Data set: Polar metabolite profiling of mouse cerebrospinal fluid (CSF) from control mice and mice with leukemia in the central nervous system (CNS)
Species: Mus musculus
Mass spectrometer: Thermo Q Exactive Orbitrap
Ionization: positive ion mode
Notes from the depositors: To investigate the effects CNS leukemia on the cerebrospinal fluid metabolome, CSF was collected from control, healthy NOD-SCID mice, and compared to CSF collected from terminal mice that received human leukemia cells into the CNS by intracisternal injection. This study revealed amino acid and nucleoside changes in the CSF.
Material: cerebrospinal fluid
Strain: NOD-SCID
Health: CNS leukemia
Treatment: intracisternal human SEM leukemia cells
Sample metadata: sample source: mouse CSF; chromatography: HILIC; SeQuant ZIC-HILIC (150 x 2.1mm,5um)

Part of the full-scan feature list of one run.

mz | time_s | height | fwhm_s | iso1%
290.149 | 253 | 2.7e5 | 29 | -
380.097 | 253 | 2.0e5 | 8 | -
151.086 | 254 | 9.3e5 | 67 | -
289.139 | 254 | 5.2e5 | 51 | -
258.108 | 254 | 5.0e5 | 21 | -
342.100 | 254 | 3.2e5 | 79 | -
218.065 | 254 | 2.4e5 | 19 | -
260.076 | 256 | 8.1e5 | 76 | -
242.065 | 256 | 7.3e5 | 51 | -
282.060 | 256 | 4.1e5 | 30 | -
185.044 | 256 | 4.1e5 | 25 | -
214.118 | 256 | 4.1e5 | 52 | -
843.945 | 256 | 3.4e5 | 51 | -
331.130 | 256 | 2.5e5 | 13 | -
168.113 | 256 | 2.0e5 | 21 | -
180.076 | 256 | 2.0e5 | 17 | -
300.071 | 258 | 5.3e5 | 30 | -
126.066 | 258 | 3.9e5 | 25 | -
215.138 | 258 | 3.5e5 | 16 | -
401.082 | 258 | 2.3e5 | 43 | -
143.086 | 259 | 9.5e5 | 22 | -
143.089 | 259 | 5.3e5 | 19 | -
355.074 | 259 | 3.9e5 | 19 | -
143.035 | 259 | 3.6e5 | 13 | -
145.088 | 259 | 3.4e5 | 22 | -
357.128 | 259 | 2.3e5 | 60 | -
262.201 | 261 | 6.0e5 | 13 | -
175.107 | 261 | 3.8e5 | 38 | -
261.107 | 261 | 3.7e5 | 78 | -
223.071 | 261 | 2.3e5 | 60 | -
217.118 | 262 | 2.3e6 | 19 | -
144.078 | 262 | 1.2e6 | 22 | -
143.075 | 262 | 1.2e6 | 14 | -
124.063 | 262 | 7.2e5 | 22 | -
303.070 | 262 | 7.0e5 | 24 | -
145.085 | 262 | 6.7e5 | 22 | -
269.076 | 262 | 6.6e5 | 11 | -
445.945 | 262 | 6.1e5 | 52 | -
298.102 | 262 | 2.0e5 | 38 | -
154.086 | 262 | 2.0e5 | 13 | -
